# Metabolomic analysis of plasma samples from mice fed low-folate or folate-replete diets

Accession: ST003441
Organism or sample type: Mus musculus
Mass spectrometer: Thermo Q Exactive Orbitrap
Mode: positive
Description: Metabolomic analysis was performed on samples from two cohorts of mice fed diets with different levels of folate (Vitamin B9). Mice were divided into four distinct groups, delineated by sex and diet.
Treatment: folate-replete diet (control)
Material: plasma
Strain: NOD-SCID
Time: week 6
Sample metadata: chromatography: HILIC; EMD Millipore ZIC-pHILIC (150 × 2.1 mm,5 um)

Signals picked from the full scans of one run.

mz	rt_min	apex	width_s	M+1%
115.054	2.01	2.6e6	15	-
152.026	2.01	2.4e6	15	-
230.248	2.01	1.4e6	9	-
238.083	2.03	4.7e6	13	-
238.004	2.03	3.3e6	14	-
165.010	2.03	3.1e6	16	-
432.280	2.03	1.8e6	9	-
163.031	2.05	4.5e6	17	-
238.193	2.05	2.1e6	7	-
151.031	2.05	1.9e6	14	-
468.308	2.05	1.5e6	20	-
476.306	2.05	1.3e6	13	-
125.015	2.07	8.9e7	16	7
189.046	2.07	4.3e6	13	-
166.042	2.07	4.0e6	14	-
149.117	2.07	3.0e6	16	-
165.046	2.07	2.7e6	14	-
141.010	2.07	1.6e6	13	-
138.994	2.07	1.4e6	23	-
224.084	2.08	4.3e8	12	13
207.057	2.08	1.5e8	14	13
179.062	2.08	3.4e7	16	14
226.180	2.08	3.3e7	7	12
244.190	2.08	1.1e7	7	16
206.073	2.08	4.6e6	12	19
114.091	2.08	3.2e6	53	-
180.175	2.08	2.2e6	7	-
388.253	2.08	2.0e6	9	-
236.084	2.08	2.0e6	16	-
198.185	2.08	1.8e6	7	-
116.062	2.08	1.6e6	13	-
191.043	2.08	1.3e6	15	-
129.070	2.08	1.2e6	18	-
222.068	2.10	5.5e6	21	14
467.267	2.10	3.7e6	7	25
165.028	2.10	1.7e6	18	-
168.039	2.10	1.2e6	18	-
135.102	2.12	9.5e7	8	8
73.065	2.12	8.6e6	9	7
117.091	2.12	6.6e6	8	11
114.091	2.12	6.2e6	6	-
237.106	2.12	5.5e6	9	-
344.227	2.12	3.8e6	8	-
152.128	2.12	2.4e6	8	-
225.082	2.12	1.8e6	10	-
327.201	2.12	1.5e6	8	-
223.996	2.12	1.2e6	14	-
254.094	2.14	7.3e7	14	13
89.060	2.14	1.3e7	8	4
130.086	2.14	3.1e6	12	-
125.000	2.14	1.4e6	10	-
253.100	2.16	1.9e7	6	-
283.175	2.16	7.4e6	6	14
300.201	2.16	6.5e6	6	12
251.085	2.16	6.0e6	9	-
212.164	2.16	3.9e6	5	-
346.222	2.16	3.3e6	7	-
443.232	2.16	3.2e6	17	34
115.054	2.16	1.3e6	17	-
302.196	2.18	1.8e8	5	16
239.149	2.18	5.2e7	6	9
248.222	2.18	1.7e7	8	14
188.074	2.18	8.1e6	5	-
256.175	2.18	5.3e6	6	13
222.058	2.18	3.8e6	5	-
430.126	2.18	3.0e6	6	-
133.086	2.18	2.5e6	9	-
265.164	2.18	2.5e6	5	-
102.091	2.18	1.6e6	5	-
400.151	2.18	1.2e6	6	-
238.064	2.18	1.2e6	8	-
380.255	2.18	1.2e6	7	-
177.112	2.18	1.2e6	16	-
414.131	2.20	7.4e7	6	20
218.102	2.20	8.7e6	15	11
130.050	2.20	3.9e6	10	-
172.060	2.20	1.7e6	7	-
834.759	2.20	1.5e6	14	-
198.149	2.20	1.3e6	5	-
827.748	2.22	1.3e7	19	73
828.416	2.22	1.2e7	20	78
833.423	2.22	5.0e6	21	152
829.418	2.22	1.4e6	15	-
402.212	2.22	1.2e6	7	-
834.426	2.26	3.2e6	14	-
828.082	2.28	1.7e7	20	18
195.123	2.30	1.7e7	15	9
247.166	2.30	2.6e6	22	14
177.047	2.32	4.8e6	16	13
205.041	2.32	3.7e6	18	17
223.052	2.32	3.5e6	19	-
209.073	2.32	1.6e6	21	16
242.093	2.32	1.3e6	16	-
240.079	2.34	1.3e8	15	13
125.015	2.34	1.1e7	12	-
195.057	2.34	1.1e7	15	11
151.031	2.34	2.6e6	15	14
221.111	2.36	1.7e8	19	13
246.206	2.37	8.2e6	22	14
125.071	2.39	2.6e6	20	-
